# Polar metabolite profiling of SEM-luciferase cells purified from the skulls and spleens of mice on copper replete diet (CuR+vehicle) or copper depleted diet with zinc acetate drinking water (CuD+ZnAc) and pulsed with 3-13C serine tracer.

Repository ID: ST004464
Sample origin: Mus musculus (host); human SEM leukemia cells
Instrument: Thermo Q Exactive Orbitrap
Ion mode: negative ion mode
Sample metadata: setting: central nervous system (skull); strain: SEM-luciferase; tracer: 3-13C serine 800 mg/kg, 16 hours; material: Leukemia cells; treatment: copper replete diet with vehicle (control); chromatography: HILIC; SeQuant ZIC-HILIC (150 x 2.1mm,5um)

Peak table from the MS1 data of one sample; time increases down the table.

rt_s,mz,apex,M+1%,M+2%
700,125.025,3.5e6,7,-
700,275.019,7.9e5,-,-
700,416.029,6.0e5,-,-
700,431.015,4.1e5,-,-
700,580.932,3.4e5,-,-
700,218.020,3.2e5,-,-
700,335.018,2.7e5,-,-
700,229.013,2.4e5,-,-
700,319.990,2.3e5,-,-
700,269.213,1.9e5,-,-
701,111.020,8.0e5,-,-
701,463.005,5.6e5,-,-
701,322.995,2.8e5,-,-
701,347.043,2.1e5,-,-
701,91.040,1.8e5,-,-
701,564.954,1.8e5,-,-
703,496.990,1.9e6,21,-
703,288.988,1.6e6,-,-
703,252.463,9.8e5,-,-
703,365.038,8.2e5,-,-
703,482.998,7.1e5,-,-
703,464.001,6.1e5,-,-
703,353.006,3.1e5,-,-
703,577.984,2.1e5,-,-
703,756.659,1.7e5,-,-
704,333.048,3.3e6,21,7
704,362.052,2.2e6,-,-
704,504.946,1.7e6,-,-
704,533.061,8.3e5,-,-
704,252.961,8.2e5,-,-
704,180.522,8.1e5,-,-
704,539.985,7.3e5,-,-
704,240.978,7.0e5,-,-
704,602.912,4.5e5,-,-
704,269.951,4.4e5,-,-
704,348.971,2.9e5,-,-
704,166.051,2.0e5,-,-
705,78.959,4.6e6,-,-
705,87.009,2.6e6,-,-
705,390.038,2.2e6,-,-
705,493.948,1.5e6,38,-
705,153.991,1.3e6,-,-
705,323.030,1.0e6,-,-
705,406.994,8.7e5,-,-
705,392.905,6.6e5,-,-
705,494.946,6.1e5,-,-
705,149.046,2.6e5,-,-
706,89.025,1.6e6,-,-
706,217.017,1.0e6,-,-
706,158.926,7.1e5,-,-
706,925.991,5.2e5,-,-
706,966.935,4.4e5,-,-
706,696.965,4.3e5,-,-
706,417.023,3.8e5,-,-
707,212.990,8.9e5,-,-
707,407.029,7.2e5,28,-
707,293.998,6.8e5,-,-
707,526.914,3.9e5,-,-
707,126.989,2.7e5,-,-
707,130.999,2.5e5,-,-
707,84.022,2.1e5,-,-
708,87.009,2.7e6,-,-
708,294.994,2.3e6,-,-
708,220.505,7.6e5,-,-
708,273.465,6.7e5,-,-
708,485.971,4.3e5,-,-
708,123.994,3.4e5,-,-
709,213.002,9.8e5,-,-
709,505.066,3.7e5,-,-
709,137.036,3.5e5,-,-
709,310.970,3.4e5,-,-
711,290.969,4.2e6,10,-
711,375.039,1.4e6,-,-
711,207.016,6.7e5,-,-
711,112.988,5.9e5,-,-
711,154.981,3.6e5,-,-
712,339.994,1.0e6,33,-
713,153.990,3.2e6,-,-
713,168.991,1.8e6,-,-
713,259.023,1.5e6,-,-
713,197.955,7.0e5,-,-
714,181.014,2.0e6,-,-
714,211.002,1.3e6,-,-
714,436.957,5.7e5,-,-
715,197.970,1.5e6,-,-
715,359.027,1.3e6,-,-
715,154.008,9.4e5,-,-
715,241.012,8.2e5,-,-
715,289.030,6.8e5,-,-
715,84.975,5.0e5,-,-
716,197.911,2.3e6,-,-
716,198.065,1.2e6,-,-
716,197.967,1.0e6,-,-
716,154.985,7.8e5,-,-
716,153.985,6.6e5,-,-
716,283.069,5.7e5,-,-
718,219.969,3.0e6,-,-
718,154.006,1.8e6,-,-
718,154.994,1.7e6,-,-
718,154.048,1.3e6,-,-
718,344.978,1.0e6,-,-
718,153.947,8.8e5,-,-
718,167.989,8.5e5,-,-
718,96.004,7.6e5,-,-
718,476.896,6.6e5,-,-
718,111.986,4.8e5,-,-
718,335.063,3.9e5,-,-
719,98.490,3.8e6,-,-
719,125.995,3.8e6,12,-
719,125.007,2.9e6,-,-
719,107.996,1.3e6,-,-
719,155.977,9.9e5,-,-
719,161.036,7.8e5,-,-
719,91.717,6.9e5,-,-
719,321.047,6.8e5,-,-
719,459.907,6.3e5,-,-
719,372.972,5.6e5,-,-
719,105.022,4.6e5,-,-
720,154.997,4.4e6,-,-
720,135.987,4.2e6,-,-
720,107.992,3.9e6,-,-
720,164.018,1.1e6,-,-
720,205.036,1.0e6,-,-
720,95.014,8.3e5,-,-
720,360.972,6.5e5,-,-
720,109.012,4.3e5,-,-
720,138.002,3.8e5,-,-
720,109.983,2.9e5,-,-
721,169.992,4.6e6,-,-
721,474.899,1.3e6,-,-
721,247.010,1.1e6,-,-
721,82.996,9.9e5,-,-
721,236.998,9.0e5,-,-
721,98.991,7.0e5,-,-
721,193.008,6.9e5,-,-
721,184.980,5.8e5,-,-
722,126.986,1.8e6,-,-
722,301.532,1.3e6,-,-
722,277.057,7.0e5,-,-
722,272.973,4.9e5,-,-
722,107.026,3.2e5,-,-
723,226.019,1.6e6,-,-
723,490.894,8.3e5,-,-
723,418.964,7.8e5,-,-
723,141.990,5.3e5,-,-
723,259.985,4.6e5,-,-
723,297.084,3.8e5,-,-
723,154.022,3.2e5,-,-
724,123.995,7.7e5,-,-
724,205.160,5.9e5,-,-
724,92.998,4.4e5,-,-
724,102.028,3.7e5,-,-
724,152.998,3.4e5,-,-
726,503.962,1.1e6,-,-
726,264.953,1.1e6,-,-
726,139.990,6.2e5,-,-
726,138.990,4.1e5,-,-
726,313.005,4.0e5,-,-
726,124.023,3.9e5,-,-
727,153.992,3.5e6,-,-
727,460.902,2.0e6,-,-
727,78.959,1.5e6,-,-
727,421.064,1.3e6,-,-
727,124.041,4.2e5,-,-
727,411.061,3.8e5,-,-
727,106.967,2.8e5,-,-
728,251.470,2.3e6,29,-
728,107.000,9.4e5,-,-
728,369.001,6.0e5,-,-
728,350.976,3.9e5,-,-
728,170.996,3.1e5,-,-
728,144.997,2.7e5,-,-
729,503.946,1.2e6,-,-
730,85.030,2.4e6,-,-
730,381.050,1.5e6,-,-
730,453.090,7.2e5,-,-
730,73.030,4.4e5,-,-
730,372.972,3.8e5,-,-
730,80.012,3.7e5,-,-
731,458.904,3.0e6,-,-
731,319.032,9.0e5,-,-
731,83.014,7.3e5,-,-
731,461.059,6.0e5,-,-
731,197.966,3.6e5,-,-
731,91.717,2.7e5,-,-
731,208.535,2.2e5,-,-
731,201.987,2.0e5,-,-
733,337.043,8.4e5,-,-
733,373.024,2.5e5,-,-
733,153.020,2.5e5,-,-
734,259.047,7.9e5,-,-
734,305.053,2.8e5,-,-
734,490.894,2.7e5,-,-
734,560.037,2.2e5,-,-
735,304.080,2.4e6,13,-
735,286.069,7.3e5,-,-
735,267.073,6.7e5,-,-
735,349.043,4.8e5,-,-
735,402.048,2.9e5,-,-
735,180.060,2.2e5,-,-
735,243.045,2.0e5,-,-
735,124.987,1.7e5,-,-
736,116.983,2.8e6,-,-
736,191.011,3.8e5,-,-
736,233.031,2.4e5,-,-
736,259.978,2.1e5,-,-
736,318.048,1.4e5,-,-
737,339.058,1.7e6,-,-
737,484.050,6.2e5,-,-
737,184.986,2.6e5,-,-
738,286.920,1.4e6,13,43
738,178.993,3.3e5,-,-
738,190.036,2.9e5,-,-
738,213.002,2.4e5,-,-
738,249.062,2.3e5,-,-
738,98.956,2.2e5,-,-
738,130.999,1.9e5,-,-
738,214.981,1.6e5,-,-
738,266.090,1.4e5,-,-
740,171.988,2.1e5,-,-
740,113.036,1.8e5,-,-
740,202.036,1.8e5,-,-
740,244.060,1.6e5,-,-
740,116.960,1.6e5,-,-
741,198.060,2.6e5,-,-
741,315.037,2.2e5,-,-
742,88.988,2.3e6,-,-
742,191.011,4.7e5,-,-
742,182.059,2.4e5,-,-
742,163.062,2.0e5,-,-
742,207.051,1.7e5,-,-
742,104.036,1.7e5,-,-
742,130.040,1.5e5,-,-
743,191.029,4.4e5,-,-
743,595.977,3.6e5,-,-
743,201.041,2.4e5,-,-
743,130.088,2.3e5,-,-
743,276.988,1.8e5,-,-
743,136.054,1.7e5,-,-
743,263.042,1.7e5,-,-
744,383.048,4.7e5,-,-
744,103.004,4.2e5,-,-
745,426.939,6.6e5,20,-
745,307.990,2.8e5,-,-
745,249.026,2.0e5,-,-
745,261.062,1.4e5,-,-
746,101.025,4.0e6,-,-
746,422.089,2.0e6,18,-
746,210.541,3.1e5,-,-
746,313.879,1.7e5,-,-
746,273.026,1.6e5,-,-
746,351.058,1.4e5,-,-
748,112.988,7.9e5,-,-
748,141.020,4.1e5,-,-
748,175.017,2.0e5,-,-
749,193.062,2.1e5,-,-
749,138.965,1.4e5,-,-
751,199.008,1.2e6,17,-
751,341.074,4.4e5,-,-
751,392.049,4.0e5,-,-
751,235.046,1.7e5,-,-
751,158.010,1.5e5,-,-
752,216.910,1.6e5,-,-
753,356.027,3.1e5,-,-
753,125.900,2.0e5,-,-
753,291.037,1.9e5,-,-
753,380.987,1.4e5,-,-
755,261.026,3.6e5,-,-
756,125.025,2.0e6,8,-
756,169.015,6.2e5,-,-
757,172.026,2.9e6,8,-
757,427.055,1.2e6,-,-
757,124.017,3.5e5,-,-
757,293.016,3.3e5,-,-
757,410.928,2.4e5,-,-
757,97.030,2.3e5,-,-
757,125.900,2.2e5,-,-
757,158.994,1.6e5,-,-
758,426.059,3.7e5,-,-
758,142.028,1.7e5,-,-
759,388.946,2.6e6,8,-
759,189.125,6.4e5,-,-
759,138.969,3.6e5,-,-
759,91.040,1.9e5,-,-
759,193.036,1.7e5,-,-
759,123.015,1.7e5,-,-
760,134.048,4.0e6,-,-
760,127.004,2.3e6,-,-
760,197.984,1.0e6,-,-
760,131.083,7.9e5,-,-
760,112.988,7.6e5,-,-
760,197.979,5.2e5,-,-
760,321.047,3.9e5,-,-
760,268.047,1.9e5,-,-
760,396.972,1.8e5,-,-
762,254.992,7.4e5,-,-
762,315.996,6.1e5,-,-
762,451.075,4.0e5,-,-
762,323.063,3.4e5,-,-
762,387.058,1.7e5,-,-
762,353.038,1.7e5,-,-
762,128.031,1.4e5,-,-
763,337.042,2.5e6,14,-
763,78.959,1.1e6,-,-
763,185.969,6.5e5,-,-
763,386.035,1.8e5,-,-
763,490.876,1.8e5,-,-
763,381.033,1.7e5,-,-
764,361.043,5.0e5,-,-
764,463.988,2.0e5,-,-
764,318.893,1.5e5,-,-
765,515.090,2.7e5,-,-
765,229.012,2.5e5,-,-
765,428.059,2.3e5,-,-
765,126.056,1.7e5,-,-
766,155.000,1.6e6,-,-
766,204.034,5.7e5,-,-
766,231.955,4.6e5,-,-
766,220.505,4.2e5,-,-
766,479.069,3.0e5,-,-
766,272.472,2.5e5,-,-
766,170.046,1.5e5,-,-
766,134.994,1.4e5,-,-
767,442.019,4.1e6,14,5
767,134.048,4.1e6,-,-
767,96.970,3.6e6,-,-
767,543.952,2.3e6,37,21
767,271.473,1.9e6,22,-
767,80.965,1.7e6,-,-
767,362.052,1.3e6,22,-
767,543.969,7.8e5,-,-
767,512.956,3.4e5,-,-
767,408.048,2.9e5,-,-
767,176.936,2.3e5,-,-
767,467.050,1.8e5,-,-
767,187.121,1.7e5,-,-
767,289.011,1.5e5,-,-
767,229.036,1.5e5,-,-
769,579.030,3.9e6,17,6
769,248.024,9.4e5,-,-
769,391.034,5.4e5,-,-
769,532.969,2.2e5,-,-
769,158.926,2.1e5,-,-
769,601.011,1.8e5,-,-
769,565.951,1.6e5,-,-
771,155.000,1.4e6,-,-
771,409.045,1.3e6,14,-
771,231.052,2.8e5,-,-
771,641.938,1.7e5,-,-
771,198.017,1.5e5,-,-
773,197.984,8.2e5,-,-
773,285.026,3.3e5,-,-
773,139.004,3.0e5,-,-
773,185.010,2.0e5,-,-
773,298.157,1.5e5,-,-
773,376.101,1.5e5,-,-
774,313.005,5.0e5,-,-
774,231.015,4.2e5,-,-
776,245.031,2.3e6,-,-
776,154.004,2.1e5,-,-
777,101.025,4.2e6,-,-
777,117.020,2.0e6,-,-
777,88.988,1.7e6,-,-
777,155.000,1.3e6,-,-
777,187.966,5.0e5,-,-
777,349.043,4.8e5,-,-
777,305.063,3.2e5,-,-
777,207.030,1.6e5,-,-
778,112.988,6.9e5,-,-
778,313.999,2.6e5,-,-
778,533.080,2.3e5,-,-
778,143.976,2.2e5,-,-
779,303.037,6.0e5,-,-
779,246.034,1.9e5,-,-
780,191.011,2.1e5,-,-
781,134.048,3.9e6,-,-
781,187.025,3.1e5,-,-
781,293.998,1.9e5,-,-
781,313.879,1.5e5,-,-
781,170.996,1.5e5,-,-
781,199.025,1.5e5,-,-
783,265.021,3.5e5,-,-
783,201.041,1.5e5,-,-
784,124.988,4.2e5,-,-
784,219.015,3.6e5,-,-
784,301.021,1.7e5,-,-
784,159.114,1.5e5,-,-
784,128.040,1.4e5,-,-
785,127.004,4.4e6,-,-
785,142.999,1.3e6,-,-
785,475.050,3.6e5,-,-
785,215.998,3.5e5,-,-
785,191.029,1.8e5,-,-
785,203.020,1.5e5,-,-
785,119.035,1.4e5,-,-
786,453.068,3.6e6,17,5
786,226.030,2.8e6,17,-
786,221.155,1.5e5,-,-
786,379.034,1.5e5,-,-
787,124.008,1.4e6,-,-
